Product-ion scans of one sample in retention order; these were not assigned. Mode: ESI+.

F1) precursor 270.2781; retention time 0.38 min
103.0926;10,115.0554;7,123.1319;6,125.0766;7,135.0423;7,152.0115;8,169.9912;5,172.2075;5,183.0565;8,184.9010;8
196.1081;11,200.1386;19,210.1239;11,212.0584;14,215.0159;10,216.2227;5,217.1514;5,224.2844;15,226.0763;7,227.0679;9
228.1336;5,234.1299;23,235.2759;24,236.0833;6,239.9006;5,242.1370;7,252.2358;74,253.1849;100

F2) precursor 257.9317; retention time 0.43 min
100.9832;4,111.0629;4,121.0764;16,128.9489;18,137.1581;4,142.0974;12,144.9649;13,149.1877;7,155.9874;17,198.1060;18
200.1997;10,211.1424;16,214.0521;8,214.9159;7,216.9579;9,217.7747;10,229.1458;4,240.3008;57,241.2666;100

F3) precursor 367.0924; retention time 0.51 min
98.0248;3,107.8842;5,122.8836;5,128.8332;6,134.8687;4,149.0983;3,151.1452;4,193.0242;4,224.9369;7,227.0022;5
241.1084;5,245.0321;5,249.2237;7,251.2619;5,275.2594;3,282.3529;4,285.2094;4,294.2823;3,295.9449;3,306.0751;5
306.8004;5,309.0713;100,321.3583;6,331.2796;3,339.9926;36,348.3193;9,349.3192;36,350.1565;3

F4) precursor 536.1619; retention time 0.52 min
115.9734;5,128.9519;6,146.9823;6,147.0648;19,149.0444;38,167.0518;6,221.0822;9,270.8442;5,281.0499;100,299.0602;42
306.2198;7,326.9649;21,341.0175;14,344.9766;10,363.4145;5,363.4495;5,380.1512;5,415.0349;47,429.8882;6,499.7083;6
501.2817;5

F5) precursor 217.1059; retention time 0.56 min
129.0095;7,133.1178;3,140.1100;5,145.0914;5,147.1043;5,154.9770;45,157.0241;20,157.9984;17,161.1452;4,173.0469;100
175.1267;17,176.0543;24,199.0652;71,199.7654;6

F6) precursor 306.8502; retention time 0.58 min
95.9759;5,144.9281;7,164.9221;17,224.8808;11,226.8861;20,248.8580;6,306.8512;100

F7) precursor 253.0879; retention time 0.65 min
59.0558;12,89.1187;4,112.8494;5,120.9922;6,125.0697;4,138.0732;6,139.1394;4,140.9490;6,147.0733;10,152.9587;3
154.9893;4,168.9800;6,175.0128;18,176.8539;11,189.0962;5,192.9483;6,195.0762;31,196.2083;5,197.1655;8,207.1314;11
208.9741;7,211.0516;12,212.9470;3,217.2425;27,225.1287;8,225.8918;4,235.1317;100,236.2039;8

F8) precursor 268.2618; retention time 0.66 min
113.0490;3,123.0370;7,124.0492;3,128.9216;2,149.1243;6,150.0374;2,156.1598;12,163.2060;2,165.1860;5,170.0404;5
173.1916;2,177.1263;4,184.1810;2,195.2234;4,198.1960;8,200.1298;3,211.1385;2,212.1090;2,215.1053;3,223.1622;2
226.2415;5,228.1765;5,232.1176;5,233.1877;74,250.1828;21,251.2125;100

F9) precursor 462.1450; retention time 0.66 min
213.2225;4,223.9915;3,243.7443;3,265.0480;2,269.3170;3,287.2901;2,338.0732;6,359.9863;3,377.8304;5,380.4271;3
381.1237;3,390.8558;6,401.2571;3,402.0259;8,403.0103;4,418.0312;13,418.9887;7,420.8777;9,426.1432;3,430.3072;3
432.0475;3,435.9638;3,442.9379;4,444.1538;24,445.2254;100,449.4386;3,453.3669;9,454.2408;3

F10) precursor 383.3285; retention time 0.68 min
97.0949;11,137.0305;18,149.0381;12,157.1750;39,164.1340;13,165.0313;10,191.0793;20,207.0878;14,219.1208;12,237.1674;21
243.0422;31,247.2553;64,257.2317;57,285.2453;27,298.1363;12,298.9845;13,301.1232;54,310.2530;20,319.7322;15,321.1212;22
323.0468;100,327.1530;60,339.1399;60,340.0876;46,347.0778;25,356.9649;11,365.1688;85,366.0043;50

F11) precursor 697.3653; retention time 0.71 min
323.2228;100,377.3329;18,388.7604;40,415.2883;23,442.1443;18,529.1254;14,575.8809;16,596.1373;10,609.7951;16,611.8420;41
612.8461;28,614.7953;31,615.7173;23,625.2353;27,634.8331;19,636.1406;20,637.0090;30,639.7235;19,652.7900;11,654.0301;18
655.3788;17,668.8277;26,671.0641;9,675.4105;20,676.8160;26,679.0268;59,679.7535;82,680.4640;92

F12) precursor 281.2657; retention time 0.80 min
105.0248;4,108.9753;6,111.1338;4,128.1308;5,135.0798;10,137.0722;4,149.0099;5,153.1618;4,156.0661;8,163.0857;5
179.1495;5,185.1777;4,189.0075;4,193.0376;4,198.1179;5,207.0949;5,212.1114;4,222.1262;8,223.0892;8,225.2462;5
235.2273;5,236.9141;5,245.2869;10,246.1894;42,247.2065;48,263.2008;34,264.1863;100,265.2412;88

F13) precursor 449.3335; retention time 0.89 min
123.1582;11,141.0853;34,167.0489;11,211.2498;13,225.1205;16,251.2228;11,290.1200;26,308.1767;19,313.1580;19,332.8752;13
345.1333;26,346.9189;20,351.0778;11,352.1045;18,368.0352;21,368.9160;11,373.3058;40,374.0400;10,385.2405;33,389.0190;26
390.8738;28,404.9336;25,405.6840;15,407.8766;51,431.2611;76,432.1865;100,433.1392;44,440.3433;45

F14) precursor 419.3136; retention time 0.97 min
85.0941;25,127.0933;80,148.9595;31,236.8830;6,243.1598;8,271.0715;8,275.2470;43,289.1680;14,293.2213;54,295.1344;7
308.8070;5,313.1608;9,321.0982;33,334.9028;7,338.1252;6,338.8909;6,343.4047;6,347.0681;16,356.8997;6,358.9465;48
360.1701;24,374.7269;29,375.8166;40,376.6844;7,378.7727;37,401.0691;100,402.3079;60,408.0109;6

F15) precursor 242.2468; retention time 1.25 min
70.9161;3,110.0921;6,121.0901;3,135.1098;5,138.1086;3,143.0997;2,153.1666;20,159.1386;3,162.8885;7,171.0156;6
181.8743;3,183.1089;7,184.1745;11,189.1424;16,197.0861;13,197.9061;57,198.9756;6,201.0088;34,201.8629;8,206.1238;17
211.9699;3,214.1165;6,215.1914;16,216.8414;7,224.1730;32,225.1255;100,228.0201;3

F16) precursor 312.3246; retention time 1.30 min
69.0753;4,157.1835;5,164.9577;9,174.8843;5,196.0511;6,198.9264;6,200.9265;5,207.1041;13,215.1449;7,233.0561;4
234.2899;3,238.2893;11,239.1964;4,239.8292;4,240.9263;13,249.1671;6,253.1772;33,255.0661;4,258.1852;6,268.0942;5
268.9753;11,271.1548;28,272.2890;4,278.1625;7,284.2649;12,293.1404;8,294.3130;61,295.1684;100

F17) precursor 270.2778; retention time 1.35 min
100.0304;5,109.0955;8,110.1183;9,123.9015;6,126.9865;4,128.9554;11,135.1584;4,137.1526;8,142.0186;4,152.0789;7
154.1599;6,158.1195;14,161.1253;6,167.0867;9,169.2108;5,182.9407;6,184.9894;7,195.1182;9,207.1597;10,210.0974;8
211.2461;17,214.1263;13,223.2003;4,234.2921;31,235.2264;7,242.1279;9,252.1918;100,253.2378;100

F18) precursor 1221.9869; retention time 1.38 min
1120.7142;50,1179.7856;100,1203.8245;38

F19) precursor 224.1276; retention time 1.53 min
95.9724;6,98.0626;22,113.9737;11,121.0261;20,137.9829;6,161.0307;17,164.1606;22,165.1146;63,167.1237;21,180.1237;34
182.0948;17,182.9431;10,188.1649;30,196.1216;11,206.1368;100,207.1664;31,208.1268;7

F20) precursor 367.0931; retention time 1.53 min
225.2066;7,233.2626;3,241.2386;2,251.0990;2,265.1245;3,277.1693;3,282.9600;10,285.2679;4,290.9756;5,305.1999;4
307.2886;9,308.2044;7,309.0715;100,323.3384;8,325.9915;9,339.2901;4,340.2035;26,349.1834;42,350.2628;12

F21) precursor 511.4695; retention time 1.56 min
194.0236;22,293.3005;16,311.2137;98,329.1631;48,369.9873;16,390.1081;19,391.0673;21,393.9252;38,397.2088;30,399.1647;19
414.8698;26,424.8878;20,425.9568;18,426.9002;79,428.8840;14,450.9447;55,451.7485;25,466.9864;61,468.1525;41,470.8736;15
474.1294;26,475.3626;14,476.2644;18,493.0072;100,493.7021;51,494.3537;22,502.7772;34,503.4326;54

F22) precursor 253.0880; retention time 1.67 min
97.1016;2,113.0468;7,123.1201;6,128.9111;4,133.1169;7,138.0578;4,151.1598;3,153.1451;5,164.8689;2,167.0956;7
174.9803;6,176.9817;12,179.1457;9,192.9478;16,195.1042;17,196.1209;7,197.1547;10,211.1841;17,211.9897;2,217.2470;36
235.1866;100,236.1342;15

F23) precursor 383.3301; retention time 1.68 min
107.0072;8,149.1128;6,243.7474;10,246.0361;5,253.2042;7,257.2252;5,271.1685;7,281.1623;13,284.9740;13,295.1425;5
299.0655;9,300.9040;13,320.0173;8,320.8892;15,321.9697;10,322.8632;64,323.8309;9,325.0163;35,327.1792;30,338.9734;44
339.9172;12,342.8960;8,347.0540;12,354.1471;7,357.8816;30,364.9676;100,365.9872;8,383.3348;78

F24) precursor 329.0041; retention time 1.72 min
98.9915;4,137.1200;3,155.0658;4,171.0199;5,174.9574;8,176.9670;5,181.1424;3,187.1920;3,203.2532;6,209.1994;6
221.0459;5,231.0543;3,250.9289;67,251.9081;10,252.9746;100,266.9949;3,267.9335;6,269.2271;7,283.1156;8,286.2888;4
287.1544;4,301.1785;2,311.0885;18,312.1219;4,320.9339;2

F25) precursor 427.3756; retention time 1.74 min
85.0158;3,110.9556;6,129.0119;15,141.1135;3,185.0610;15,269.1461;100,287.2132;26,294.9893;2,297.2531;3,306.7903;3
313.8893;4,315.2561;14,328.8266;6,341.9546;3,344.9027;3,350.9670;2,367.0012;4,367.9247;2,382.8007;2,392.2245;2
402.1112;2,408.8910;19,409.8471;5

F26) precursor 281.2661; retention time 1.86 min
95.0149;6,97.0758;3,100.0815;3,109.1019;4,113.0854;3,114.1266;3,128.0574;3,139.1425;4,146.9721;2,157.1638;5
163.1239;4,167.1992;3,171.1704;5,175.1392;4,180.1963;8,182.0774;3,205.1579;4,207.2124;8,210.2386;9,221.1530;4
225.2632;4,245.1349;7,247.2404;32,253.1531;3,263.1160;29,264.2002;100,265.2908;91,266.0348;3

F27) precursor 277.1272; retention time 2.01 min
139.1540;3,142.8632;4,151.1953;2,153.1164;5,155.0890;12,157.0680;15,161.1587;9,164.9792;3,177.8056;8,179.1423;11
192.0815;12,199.2465;13,201.2405;6,217.2042;60,219.0395;11,220.1847;7,221.1156;8,230.0966;3,231.2249;39,234.8023;6
236.8817;19,241.1891;18,249.2444;4,254.8972;9,259.0831;100

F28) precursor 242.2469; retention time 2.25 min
88.0795;2,95.0925;8,97.0864;3,113.0412;6,128.0469;7,162.9742;2,165.2085;10,178.1100;5,181.1630;11,183.1406;5
188.0769;4,196.1708;13,196.9925;10,197.9491;49,200.1093;14,200.9716;42,206.1188;4,207.0957;10,214.1605;10,224.1183;48
225.1550;100

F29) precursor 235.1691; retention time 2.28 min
82.9581;5,109.0261;21,123.0769;7,125.0937;7,128.9025;7,144.1348;4,161.1253;11,163.2047;4,167.0738;4,176.0405;14
177.1365;18,179.1599;8,193.0306;23,199.2171;13,207.2095;5,217.1823;100

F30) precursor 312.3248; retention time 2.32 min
69.1016;9,114.0911;3,125.0622;13,129.0281;8,169.0695;3,186.1620;14,195.1660;5,206.1038;5,213.1912;6,219.1380;10
221.0440;20,223.1367;4,227.7508;7,229.1787;6,232.8582;4,241.2203;4,249.1714;5,250.1936;5,251.2327;11,253.0544;43
268.1393;18,269.0291;3,271.2154;14,272.0135;3,277.2129;26,284.2564;19,294.1517;100,295.0940;79

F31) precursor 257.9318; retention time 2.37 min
75.9247;5,111.0631;8,137.1541;6,153.0158;19,173.1341;4,174.0891;7,182.9608;6,197.9643;40,199.1125;4,201.0058;15
202.2534;8,212.1200;13,214.9174;32,216.9165;42,228.0375;17,239.1179;42,240.1532;100,240.9803;49,241.7506;10

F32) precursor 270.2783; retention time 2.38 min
59.9559;6,97.0184;5,109.1093;6,121.9929;5,138.1317;6,150.1356;9,152.8705;7,166.0856;4,173.0792;9,184.8649;27
188.1072;5,207.0607;14,210.2463;5,212.1675;13,213.1070;7,214.2094;3,217.2392;8,222.2530;5,224.1754;10,227.2535;7
228.0954;6,233.2842;9,234.1470;7,235.1588;33,239.8831;7,242.0882;7,252.1295;82,253.1492;100

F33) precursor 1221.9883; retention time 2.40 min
677.2108;20,1135.4462;66,1178.4895;40,1203.3655;51,1204.6189;100

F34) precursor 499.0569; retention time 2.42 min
132.0287;9,209.2183;6,247.0882;4,291.1526;10,296.2693;5,333.0145;4,366.0031;20,375.4456;5,378.1497;5,384.0663;4
387.0433;9,394.4437;6,396.8008;17,413.8630;19,416.9109;5,417.8883;9,437.2719;7,439.0182;34,440.7783;33,451.3216;8
454.2400;4,455.1562;15,457.7758;14,465.0941;4,472.6797;13,481.0140;100,482.0932;16,489.4582;11

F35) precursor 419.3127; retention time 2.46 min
85.0333;77,127.1414;59,148.9887;19,249.0585;15,261.2611;50,275.1898;100,276.8681;16,291.1443;14,292.1954;9,293.2199;71
304.8783;18,314.0284;12,328.8111;25,334.0622;18,356.8764;9,358.9465;77,360.1569;29,373.4392;18,375.0553;18,376.0432;45
377.9053;19,378.8409;12,384.0070;36,393.0027;10,400.9791;88,402.0832;92,403.2881;12,410.7729;25

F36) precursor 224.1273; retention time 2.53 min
110.0206;8,142.0341;8,162.9725;13,165.1031;21,166.1778;33,167.0721;11,168.1520;9,180.0647;27,181.1329;5,182.1168;9
182.9881;100,189.2054;18,208.1568;38,209.2069;16

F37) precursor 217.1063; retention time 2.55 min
83.1128;2,115.0375;3,121.0226;3,125.0543;4,129.0680;3,129.9866;3,143.0771;5,145.0912;2,155.0999;92,157.1483;13
157.9475;33,173.0502;86,175.0447;4,176.0336;100,189.1650;11,194.0833;11,199.1679;82,200.0144;5

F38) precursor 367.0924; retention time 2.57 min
125.1004;3,149.0364;2,165.0712;2,166.8108;2,175.1586;8,196.1586;4,198.1295;5,229.1550;3,238.8952;3,243.1404;2
249.1937;4,251.0233;2,259.0622;5,268.9426;8,270.1274;2,280.9196;2,281.9662;4,293.3398;3,306.9975;7,309.0089;100
321.3039;3,322.3995;18,323.1610;6,331.3164;10,332.2912;4,340.1540;32,348.3534;5,349.2375;34

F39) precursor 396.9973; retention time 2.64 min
125.0179;3,137.0775;4,141.0870;6,142.9249;6,193.1160;4,218.0600;4,239.2015;6,277.0982;10,279.0371;7,296.2719;3
298.9317;18,314.8425;6,316.9209;4,320.0290;3,321.3522;3,325.0695;53,326.1070;3,334.2512;3,337.2001;13,339.2729;10
350.3111;3,351.0737;100,353.0590;15,354.8401;7,361.2349;5,373.8597;6,378.9796;74,379.8341;3

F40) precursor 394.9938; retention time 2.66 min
97.0731;5,116.9754;3,153.1939;7,197.1971;5,205.1462;6,231.2132;5,233.1318;5,239.2553;5,254.1000;4,263.0126;5
265.9198;28,269.1015;6,296.9132;23,298.0893;4,311.3239;7,315.0019;12,321.0764;4,322.9826;46,323.8541;6,334.9706;6
337.1764;5,349.0003;100,351.0812;5,357.0086;6,359.2487;23,370.2570;8,373.2365;10,377.0909;88

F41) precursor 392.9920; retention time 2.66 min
109.1151;5,112.9330;5,118.9296;6,189.0633;5,248.9502;100,279.0769;6,320.9704;37,337.0221;68

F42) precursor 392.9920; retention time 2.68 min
109.0992;4,155.0103;6,177.0054;3,251.0970;3,259.1321;3,262.7380;6,263.9954;2,279.2660;7,280.1943;4,281.3072;3
291.2645;3,306.2308;4,311.2354;4,320.3471;3,321.0555;16,324.1005;4,333.0119;5,335.0269;3,337.0884;100,346.3892;7
347.0219;63,353.2698;5,355.0415;4,357.3311;10,364.9654;3,374.3419;13,375.3480;48,376.2475;12

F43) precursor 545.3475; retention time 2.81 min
133.0678;3,181.1000;2,205.0463;3,263.1807;4,265.2949;4,303.1849;2,327.2877;3,333.3557;3,367.2603;3,380.2174;4
416.9054;3,425.4280;3,430.1529;4,439.2866;7,459.0555;4,492.4376;4,499.3110;5,500.4952;11,501.3169;4,509.2935;6
510.2977;6,513.2602;3,518.6248;4,526.3939;6,527.4348;100,528.4391;25,534.0242;6,536.8422;32

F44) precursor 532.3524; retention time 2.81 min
319.1079;5,375.1713;100,431.2333;90,487.2961;32,532.3544;5

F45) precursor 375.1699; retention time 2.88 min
263.0462;46,319.1086;100,375.1712;57

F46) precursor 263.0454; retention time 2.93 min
95.1047;5,109.0966;4,123.0256;9,127.0341;7,128.0500;4,135.0482;4,137.0444;7,139.0490;3,151.0936;4,153.1703;4
157.2039;6,165.1913;5,167.1231;4,175.1128;5,179.1813;4,185.1232;6,189.2011;10,203.1460;5,205.1863;4,207.1219;5
217.1902;12,219.2129;4,221.1668;6,227.1672;6,235.2013;4,244.1704;15,245.1527;100,246.1278;11

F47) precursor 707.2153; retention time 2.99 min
183.9594;8,268.1188;13,353.2667;7,425.3644;7,513.3615;11,546.3802;8,601.6204;20,613.1337;8,614.2548;10,619.4199;12
637.2927;8,647.6697;7,649.1892;21,650.5086;7,663.4924;10,671.6903;8,672.4418;36,676.0447;9,680.9005;13,684.7242;15
688.4572;12,689.5242;89,690.4445;100,691.1797;12,693.9186;8,695.4476;8,696.3047;16,697.8395;14

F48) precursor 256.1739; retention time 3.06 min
156.1379;12,174.1483;100

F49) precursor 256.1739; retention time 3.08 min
174.0890;100,192.1497;2,221.2148;3,224.1370;3,238.1526;23,239.1381;76

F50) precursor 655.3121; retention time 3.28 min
104.9916;3,128.9531;3,147.1163;2,175.0150;9,181.0254;33,186.9948;6,227.0459;13,231.0773;5,239.0455;3,257.0569;7
268.9965;2,283.1084;20,313.1189;68,331.1299;4,369.1813;57,487.1263;24,543.1888;100,599.2513;37

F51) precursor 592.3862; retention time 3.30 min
98.9467;15,128.9537;28,133.0857;100,140.0685;38,160.0341;17,181.0864;17,187.1334;24,187.2225;16,188.0490;15,238.8689;17
247.0793;19,256.1892;19,262.9815;83,263.1349;42,263.9836;68,305.1465;20,344.9836;44,345.9856;70,404.3869;18,546.2438;18
563.7689;17

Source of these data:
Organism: Homo sapiens
Acquired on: LTQ Orbitrap Velos
This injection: treatment: MERS-CoV delta16 mutant infection; material: Calu-3 2B4 cells; method: lipidomics, positive mode; time: 3 hours
Title: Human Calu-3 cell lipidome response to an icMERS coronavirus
